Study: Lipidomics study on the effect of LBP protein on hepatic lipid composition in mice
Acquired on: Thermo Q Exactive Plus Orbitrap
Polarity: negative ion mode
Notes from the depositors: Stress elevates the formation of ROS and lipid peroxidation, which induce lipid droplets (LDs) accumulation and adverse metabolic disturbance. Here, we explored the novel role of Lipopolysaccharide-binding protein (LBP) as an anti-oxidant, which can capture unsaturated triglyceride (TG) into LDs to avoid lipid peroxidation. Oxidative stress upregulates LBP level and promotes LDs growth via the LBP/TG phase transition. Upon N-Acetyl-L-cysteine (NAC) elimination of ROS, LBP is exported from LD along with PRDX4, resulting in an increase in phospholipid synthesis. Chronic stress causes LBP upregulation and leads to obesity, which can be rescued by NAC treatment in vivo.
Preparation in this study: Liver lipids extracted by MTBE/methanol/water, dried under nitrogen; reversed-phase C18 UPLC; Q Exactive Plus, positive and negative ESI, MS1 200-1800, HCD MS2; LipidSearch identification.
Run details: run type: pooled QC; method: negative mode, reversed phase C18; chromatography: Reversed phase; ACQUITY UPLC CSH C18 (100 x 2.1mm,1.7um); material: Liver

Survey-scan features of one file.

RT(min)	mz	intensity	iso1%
8.45	377.2726	5.2e5	-
8.45	624.5218	5.2e5	-
8.45	562.2296	4.8e5	-
8.45	806.4965	4.5e5	-
8.45	561.2283	4.3e5	-
8.45	478.2940	4.3e5	-
8.45	557.2300	4.0e5	-
8.45	677.5003	4.0e5	60
8.45	780.5187	3.9e5	-
8.45	810.5281	3.6e5	-
8.45	629.5166	3.5e5	-
8.45	808.5123	3.5e5	72
8.45	859.5326	3.4e5	74
8.45	565.2305	3.1e5	-
8.45	559.2279	2.7e5	-
8.45	870.5492	2.6e5	-
8.45	807.5391	1.7e5	-
8.45	390.8702	1.7e5	-
8.46	691.5399	1.4e6	46
8.46	735.4971	1.0e6	-
8.46	586.5061	9.0e5	26
8.46	563.2282	5.9e5	-
8.46	820.5481	5.7e5	-
8.46	769.5019	5.2e5	-
8.46	500.2783	4.7e5	-
8.46	674.4048	3.2e5	-
8.46	658.4095	3.2e5	-
8.46	796.5156	2.7e5	-
8.46	857.5177	1.6e5	-
8.46	215.1284	1.5e5	-
8.46	817.5037	1.4e5	-
8.49	530.2704	1.0e6	32
8.49	864.5389	8.0e5	44
8.49	505.3507	7.9e5	31
8.49	700.5290	7.7e5	-
8.49	823.5497	6.7e5	-
8.49	782.4975	5.6e5	-
8.49	604.4947	3.1e5	-
8.49	559.4738	2.2e5	-
8.49	504.3545	1.7e5	-
